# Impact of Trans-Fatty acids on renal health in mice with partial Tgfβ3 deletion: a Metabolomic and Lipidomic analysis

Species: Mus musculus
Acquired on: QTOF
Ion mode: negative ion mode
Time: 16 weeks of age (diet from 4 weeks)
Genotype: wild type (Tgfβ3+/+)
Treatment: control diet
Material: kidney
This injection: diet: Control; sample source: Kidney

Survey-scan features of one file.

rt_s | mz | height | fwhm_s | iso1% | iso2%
671 | 294.182 | 9.9e2 | 95 | - | -
672 | 311.963 | 1.4e3 | 141 | - | -
672 | 867.556 | 1.1e3 | 64 | - | -
672 | 194.923 | 1.0e3 | 14 | - | -
673 | 797.517 | 1.0e3 | 27 | - | -
674 | 221.975 | 1.3e3 | 11 | - | -
675 | 152.897 | 1.3e3 | 21 | - | -
676 | 236.949 | 1.4e3 | 78 | - | -
676 | 236.968 | 1.1e3 | 78 | - | -
676 | 652.099 | 1.0e3 | 106 | - | -
677 | 866.551 | 1.9e3 | 47 | - | -
677 | 826.528 | 1.3e3 | 66 | 57 | -
677 | 817.503 | 1.1e3 | 31 | - | -
677 | 818.529 | 9.5e2 | 21 | - | -
678 | 745.048 | 1.3e3 | 181 | - | -
679 | 225.916 | 1.7e3 | 273 | - | -
679 | 844.569 | 1.7e3 | 54 | - | -
679 | 256.953 | 1.3e3 | 23 | - | -
679 | 377.949 | 1.2e3 | 243 | - | -
681 | 368.006 | 1.3e3 | 280 | - | -
682 | 239.905 | 1.4e3 | 111 | - | -
682 | 327.961 | 9.9e2 | 29 | - | -
683 | 813.538 | 2.9e3 | 25 | 50 | -
683 | 218.885 | 1.3e3 | 63 | - | -
683 | 842.551 | 1.1e3 | 53 | - | -
683 | 793.502 | 9.7e2 | 15 | - | -
684 | 207.975 | 1.1e3 | 12 | - | -
685 | 685.528 | 1.7e3 | 25 | - | -
685 | 891.478 | 1.2e3 | 28 | - | -
685 | 864.538 | 1.2e3 | 29 | - | -
686 | 355.987 | 1.9e3 | 260 | - | -
686 | 292.981 | 1.2e3 | 15 | - | -
686 | 859.162 | 1.0e3 | 225 | - | -
687 | 221.975 | 1.6e3 | 19 | - | -
688 | 746.045 | 1.5e3 | 265 | - | -
688 | 890.472 | 1.2e3 | 24 | - | -
691 | 760.558 | 1.2e3 | 13 | 53 | -
691 | 901.543 | 1.2e3 | 23 | - | -
692 | 465.920 | 1.6e3 | 257 | - | -
692 | 196.970 | 1.2e3 | 96 | - | -
